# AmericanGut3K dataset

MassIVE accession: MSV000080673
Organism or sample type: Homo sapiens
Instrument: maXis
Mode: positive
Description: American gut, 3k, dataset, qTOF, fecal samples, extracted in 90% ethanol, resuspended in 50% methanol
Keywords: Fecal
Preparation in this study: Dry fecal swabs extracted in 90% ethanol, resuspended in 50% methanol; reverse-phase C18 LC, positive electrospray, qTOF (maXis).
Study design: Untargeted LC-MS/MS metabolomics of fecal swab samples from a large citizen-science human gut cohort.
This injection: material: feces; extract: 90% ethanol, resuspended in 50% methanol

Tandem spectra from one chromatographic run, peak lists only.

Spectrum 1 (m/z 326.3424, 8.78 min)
89.072;116 / 93.069;83 / 126.102;102 / 128.063;66 / 131.089;88 / 175.141;61 / 207.166;61 / 207.210;66 / 239.114;66 / 326.339;999

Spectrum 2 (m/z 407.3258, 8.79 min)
95.084;51 / 98.984;999 / 138.058;57 / 203.187;85 / 230.207;75 / 239.141;72 / 279.217;69 / 331.334;54 / 405.137;69 / 405.175;52

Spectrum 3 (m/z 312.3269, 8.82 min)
83.084;64 / 124.090;52 / 179.108;49 / 228.874;59 / 266.287;52 / 270.262;49 / 293.202;47 / 310.768;59 / 312.330;999

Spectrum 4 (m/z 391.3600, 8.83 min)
83.088;81 / 112.047;81 / 121.068;84 / 124.052;90 / 137.055;102 / 264.181;75 / 389.211;105 / 389.248;171 / 389.330;87 / 391.360;999

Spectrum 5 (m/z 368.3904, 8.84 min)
77.005;90 / 167.175;88 / 200.199;163 / 201.092;73 / 228.229;70 / 284.304;93 / 303.027;90 / 349.281;105 / 366.343;73 / 368.388;999

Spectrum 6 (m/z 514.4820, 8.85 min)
98.984;664 / 224.238;245 / 242.245;477 / 267.174;158 / 272.258;221 / 496.474;999 / 497.476;426 / 511.394;242 / 512.397;210 / 514.487;838

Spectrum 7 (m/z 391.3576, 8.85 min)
99.117;87 / 149.025;58 / 151.147;70 / 167.039;58 / 173.058;65 / 177.173;85 / 191.105;104 / 320.134;65 / 389.254;82 / 391.359;999

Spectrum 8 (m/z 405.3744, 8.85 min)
98.984;874 / 116.994;133 / 125.059;212 / 179.143;44 / 185.134;51 / 241.189;53 / 304.118;63 / 403.366;43 / 403.405;43 / 405.371;999

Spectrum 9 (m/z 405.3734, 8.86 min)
95.083;85 / 98.984;694 / 116.998;108 / 125.062;174 / 135.113;73 / 145.073;100 / 153.122;67 / 267.172;89 / 403.294;79 / 405.374;999

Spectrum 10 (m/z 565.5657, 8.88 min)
117.091;122 / 282.281;999 / 283.286;199 / 299.308;104 / 309.325;136 / 310.312;745 / 311.318;97 / 327.336;173 / 562.336;139 / 565.561;632

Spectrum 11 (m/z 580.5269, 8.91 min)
109.105;70 / 184.168;85 / 252.270;90 / 264.271;999 / 265.270;178 / 282.276;207 / 545.504;66 / 562.519;395 / 563.522;195 / 578.469;108

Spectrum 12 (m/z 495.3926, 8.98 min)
98.984;999 / 116.995;73 / 236.240;41 / 267.172;166 / 435.361;218

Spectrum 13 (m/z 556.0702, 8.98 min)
98.987;172 / 117.092;708 / 124.087;999 / 175.134;739 / 264.271;281 / 536.510;160 / 553.407;350 / 554.398;222 / 554.434;258 / 554.516;308

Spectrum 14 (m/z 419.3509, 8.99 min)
98.983;376 / 123.082;148 / 125.058;139 / 153.053;999 / 165.082;97 / 199.144;95 / 204.189;116 / 208.217;95 / 417.323;236 / 419.355;904

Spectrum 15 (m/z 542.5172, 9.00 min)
116.069;49 / 270.279;88 / 300.302;75 / 506.488;118 / 507.499;59 / 522.494;63 / 524.501;422 / 525.523;111 / 540.506;135 / 542.516;999

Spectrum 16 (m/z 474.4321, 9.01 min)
98.984;999 / 116.995;60 / 267.171;160 / 435.359;193 / 474.432;59

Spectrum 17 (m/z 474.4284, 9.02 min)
98.984;999 / 116.994;63 / 251.047;124 / 267.172;203 / 307.110;54 / 363.171;67 / 419.233;60 / 435.359;180 / 436.359;41 / 474.430;48

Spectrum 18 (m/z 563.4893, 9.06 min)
165.092;152 / 177.113;156 / 262.256;114 / 282.281;841 / 309.328;168 / 310.311;999 / 311.312;233 / 327.334;229 / 560.386;158 / 561.322;143

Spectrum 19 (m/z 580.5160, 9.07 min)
85.100;112 / 89.059;236 / 101.094;90 / 117.092;79 / 133.084;86 / 284.294;189 / 563.485;111 / 564.541;108 / 565.540;121 / 580.516;999

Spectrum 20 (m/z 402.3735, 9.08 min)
85.100;88 / 111.041;36 / 124.056;46 / 139.152;41 / 150.092;225 / 163.113;46 / 255.797;48 / 297.308;38 / 400.422;47 / 402.375;999

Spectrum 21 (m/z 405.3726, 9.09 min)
98.986;186 / 99.119;55 / 111.044;63 / 116.989;72 / 133.088;72 / 267.106;59 / 403.240;63 / 403.310;68 / 403.377;296 / 405.377;999

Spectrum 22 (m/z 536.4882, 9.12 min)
89.059;209 / 98.985;142 / 101.072;104 / 101.097;113 / 145.123;173 / 198.907;105 / 262.252;219 / 282.280;167 / 295.211;168 / 536.491;999

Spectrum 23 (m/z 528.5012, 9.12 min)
83.086;104 / 133.088;119 / 238.254;459 / 256.260;280 / 272.264;209 / 492.475;142 / 510.486;848 / 511.490;289 / 525.407;144 / 528.500;999

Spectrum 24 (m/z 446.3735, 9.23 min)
98.983;190 / 165.088;206 / 176.081;216 / 203.109;330 / 217.127;316 / 307.297;235 / 428.365;999 / 429.362;290 / 443.330;208 / 446.374;706

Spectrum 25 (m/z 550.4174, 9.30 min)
135.117;85 / 143.089;82 / 250.254;94 / 262.254;999 / 263.258;100 / 516.469;158 / 517.484;91 / 534.494;714 / 535.492;360 / 550.417;215

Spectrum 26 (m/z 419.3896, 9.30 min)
84.044;91 / 113.134;49 / 173.129;51 / 183.113;51 / 195.131;61 / 203.122;59 / 227.209;63 / 245.201;64 / 299.184;54 / 419.390;999

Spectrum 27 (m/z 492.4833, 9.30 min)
81.072;47 / 98.983;999 / 116.995;67 / 236.237;215 / 237.245;74 / 264.267;209 / 265.271;70 / 267.171;215 / 435.358;402 / 492.478;312

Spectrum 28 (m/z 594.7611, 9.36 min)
99.082;237 / 115.075;150 / 117.089;999 / 175.134;646 / 186.123;220 / 215.142;199 / 233.175;394 / 234.176;156 / 244.164;158 / 576.538;160

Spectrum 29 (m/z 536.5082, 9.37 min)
250.256;81 / 262.254;999 / 263.257;165 / 280.264;110 / 281.296;42 / 282.274;137 / 518.492;535 / 519.495;218 / 534.558;46

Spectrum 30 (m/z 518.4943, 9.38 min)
98.985;326 / 151.074;470 / 225.045;189 / 256.267;192 / 262.254;999 / 280.269;309 / 479.329;196 / 480.520;161 / 515.351;824 / 516.360;144
